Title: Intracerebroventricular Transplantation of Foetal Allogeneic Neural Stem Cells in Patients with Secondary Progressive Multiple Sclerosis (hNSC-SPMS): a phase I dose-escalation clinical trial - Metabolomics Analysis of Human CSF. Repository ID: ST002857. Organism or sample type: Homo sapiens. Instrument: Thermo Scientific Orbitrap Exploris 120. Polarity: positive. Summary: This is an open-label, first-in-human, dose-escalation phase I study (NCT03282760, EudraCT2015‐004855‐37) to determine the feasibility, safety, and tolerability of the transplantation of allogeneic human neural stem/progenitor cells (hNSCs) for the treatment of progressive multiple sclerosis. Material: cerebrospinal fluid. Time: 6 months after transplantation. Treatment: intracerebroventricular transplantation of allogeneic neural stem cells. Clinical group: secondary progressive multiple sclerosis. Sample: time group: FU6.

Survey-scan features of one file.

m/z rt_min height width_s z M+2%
201.1102 1.80 6.4e4 1 - -
119.5231 1.80 6.3e4 3 - -
125.0962 1.80 4.7e4 1 - -
150.1277 1.81 1.4e5 2 - -
139.0867 1.81 8.3e4 1 - -
163.0341 1.81 2.0e5 2 - -
891.2495 1.81 1.3e5 2 - -
255.1566 1.81 1.1e5 5 - -
225.1096 1.81 1.1e5 3 - -
835.8569 1.82 7.0e5 1 - -
891.5131 1.82 6.7e5 1 1 -
834.9204 1.82 4.4e5 1 - -
891.8474 1.82 3.3e5 1 - -
890.7139 1.82 2.8e5 1 - -
836.2331 1.82 1.7e5 3 - -
227.1252 1.82 8.8e4 3 - -
836.9822 1.82 8.6e4 1 - -
743.1502 1.82 1.4e5 2 - -
737.6205 1.83 3.4e5 1 - -
737.7322 1.83 3.3e5 1 - -
459.2568 1.83 2.9e5 2 - -
829.5719 1.83 2.0e5 2 - -
190.9793 1.84 4.6e5 27 - -
829.6967 1.84 2.3e5 1 - -
185.1284 1.84 2.2e5 1 - -
215.1253 1.84 5.2e5 1 - -
211.1304 1.84 4.0e5 1 - -
171.1379 1.84 2.4e5 2 - -
256.2635 1.84 2.0e5 82 - -
737.8432 1.84 1.8e5 2 - -
593.1581 1.84 1.8e5 84 - -
253.1410 1.84 1.5e5 2 - -
153.1274 1.84 1.3e5 2 - -
239.1755 1.84 1.3e5 2 - -
178.9907 1.84 1.1e5 10 - -
170.1176 1.84 9.1e4 5 - -
285.2424 1.84 7.9e4 3 - -
235.2057 1.84 7.1e4 17 - -
119.0295 1.84 1.3e5 12 - -
757.2040 1.84 1.2e5 2 - -
